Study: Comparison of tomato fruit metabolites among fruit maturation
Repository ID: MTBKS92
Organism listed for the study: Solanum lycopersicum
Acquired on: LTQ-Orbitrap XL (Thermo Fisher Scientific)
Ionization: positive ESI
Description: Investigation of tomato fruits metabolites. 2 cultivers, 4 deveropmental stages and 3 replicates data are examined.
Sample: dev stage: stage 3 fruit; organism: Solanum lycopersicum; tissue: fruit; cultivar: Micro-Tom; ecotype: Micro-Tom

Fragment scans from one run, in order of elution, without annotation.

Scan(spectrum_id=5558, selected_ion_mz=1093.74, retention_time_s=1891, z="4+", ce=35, ions=[
    (1032.10, 2),
    (1051.14, 4),
    (1052.45, 3),
    (1055.52, 7),
    (1056.42, 5),
    (1057.31, 6),
    (1059.37, 3),
    (1060.14, 33),
    (1064.31, 40),
    (1065.00, 12),
    (1065.86, 2),
    (1084.75, 3),
    (1088.31, 7),
    (1089.00, 13),
    (1358.66, 3),
    (1375.25, 6),
    (1381.19, 30),
    (1382.13, 6),
    (1412.76, 3),
    (1413.41, 5),
    (1414.23, 2),
    (1419.02, 100)
])

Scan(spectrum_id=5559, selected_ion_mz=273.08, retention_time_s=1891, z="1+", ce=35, ions=[
    (272.80, 100)
])

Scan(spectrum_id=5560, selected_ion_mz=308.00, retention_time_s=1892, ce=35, ions=[
    (265.68, 2),
    (307.70, 100)
])

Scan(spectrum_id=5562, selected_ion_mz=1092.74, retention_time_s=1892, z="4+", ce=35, ions=[
    (1031.73, 3),
    (1048.68, 3),
    (1051.36, 2),
    (1053.19, 4),
    (1055.48, 11),
    (1056.34, 4),
    (1057.31, 8),
    (1059.49, 9),
    (1060.14, 34),
    (1063.74, 6),
    (1064.36, 51),
    (1084.17, 4),
    (1086.19, 2),
    (1088.56, 15),
    (1089.31, 4),
    (1375.34, 5),
    (1381.10, 32),
    (1412.37, 4),
    (1413.25, 9),
    (1417.97, 11),
    (1418.87, 100)
])

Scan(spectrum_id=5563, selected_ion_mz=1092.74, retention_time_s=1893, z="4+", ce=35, ions=[
    (1032.04, 4),
    (1035.99, 3),
    (1050.82, 3),
    (1053.13, 3),
    (1055.46, 6),
    (1056.16, 5),
    (1056.99, 3),
    (1057.60, 6),
    (1059.30, 2),
    (1060.20, 38),
    (1063.88, 7),
    (1064.55, 50),
    (1084.17, 2),
    (1084.79, 3),
    (1085.98, 3),
    (1088.65, 18),
    (1089.41, 3),
    (1375.19, 5),
    (1381.35, 31),
    (1412.73, 4),
    (1413.64, 7),
    (1419.05, 100)
])

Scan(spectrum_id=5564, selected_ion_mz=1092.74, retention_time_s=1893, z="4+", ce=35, ions=[
    (1031.58, 4),
    (1036.00, 4),
    (1051.07, 3),
    (1052.90, 8),
    (1055.26, 10),
    (1055.89, 7),
    (1057.20, 8),
    (1059.21, 4),
    (1059.87, 48),
    (1064.17, 63),
    (1084.12, 6),
    (1085.99, 2),
    (1088.46, 20),
    (1364.10, 3),
    (1375.08, 8),
    (1380.25, 6),
    (1381.00, 35),
    (1384.65, 2),
    (1412.71, 12),
    (1413.37, 7),
    (1418.08, 23),
    (1418.74, 100)
])

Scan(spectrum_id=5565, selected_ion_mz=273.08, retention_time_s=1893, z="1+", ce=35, ions=[
    (272.82, 100)
])

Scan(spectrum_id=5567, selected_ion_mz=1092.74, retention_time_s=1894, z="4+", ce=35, ions=[
    (1031.99, 4),
    (1036.32, 2),
    (1050.84, 3),
    (1053.21, 4),
    (1055.54, 10),
    (1056.32, 3),
    (1057.36, 10),
    (1059.02, 2),
    (1059.67, 19),
    (1060.30, 24),
    (1064.28, 66),
    (1083.97, 4),
    (1084.67, 4),
    (1088.59, 23),
    (1375.38, 3),
    (1380.09, 3),
    (1381.00, 32),
    (1381.90, 7),
    (1412.72, 7),
    (1413.73, 6),
    (1418.11, 18),
    (1418.95, 100)
])

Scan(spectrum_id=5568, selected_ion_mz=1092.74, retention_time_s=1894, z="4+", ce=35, ions=[
    (1032.08, 3),
    (1036.35, 2),
    (1050.97, 2),
    (1053.41, 2),
    (1055.42, 6),
    (1056.36, 6),
    (1057.56, 9),
    (1060.05, 29),
    (1060.97, 5),
    (1064.53, 46),
    (1084.20, 2),
    (1084.97, 3),
    (1088.62, 11),
    (1089.30, 6),
    (1375.38, 5),
    (1380.85, 15),
    (1381.49, 13),
    (1382.14, 6),
    (1413.00, 9),
    (1414.06, 4),
    (1418.25, 5),
    (1419.11, 100)
])

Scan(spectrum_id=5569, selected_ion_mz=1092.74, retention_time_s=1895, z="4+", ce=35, ions=[
    (1031.43, 3),
    (1035.84, 4),
    (1051.34, 3),
    (1052.83, 5),
    (1055.09, 3),
    (1055.72, 8),
    (1057.16, 10),
    (1059.40, 6),
    (1060.00, 28),
    (1063.66, 5),
    (1064.29, 45),
    (1083.95, 5),
    (1088.45, 15),
    (1343.07, 2),
    (1364.48, 3),
    (1375.29, 5),
    (1380.76, 26),
    (1381.48, 7),
    (1412.40, 3),
    (1413.07, 8),
    (1417.75, 2),
    (1418.64, 100)
])

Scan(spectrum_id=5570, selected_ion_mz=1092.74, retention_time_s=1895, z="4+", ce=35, ions=[
    (1032.16, 4),
    (1036.54, 4),
    (1049.33, 4),
    (1051.57, 3),
    (1052.41, 4),
    (1053.65, 6),
    (1056.07, 17),
    (1056.80, 7),
    (1057.98, 13),
    (1060.56, 55),
    (1064.98, 85),
    (1084.94, 7),
    (1089.21, 32),
    (1089.96, 7),
    (1376.03, 9),
    (1376.91, 4),
    (1381.73, 41),
    (1382.49, 17),
    (1413.63, 10),
    (1414.36, 8),
    (1419.27, 74),
    (1419.99, 100)
])

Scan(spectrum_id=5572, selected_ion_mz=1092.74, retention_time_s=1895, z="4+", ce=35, ions=[
    (1031.59, 3),
    (1036.44, 3),
    (1050.77, 2),
    (1052.70, 3),
    (1055.61, 13),
    (1056.90, 6),
    (1057.63, 4),
    (1059.18, 2),
    (1059.97, 38),
    (1064.30, 50),
    (1084.82, 2),
    (1085.92, 2),
    (1088.51, 14),
    (1089.35, 3),
    (1364.00, 2),
    (1374.96, 4),
    (1375.62, 3),
    (1380.54, 12),
    (1381.38, 24),
    (1412.44, 4),
    (1413.23, 8),
    (1418.83, 100)
])
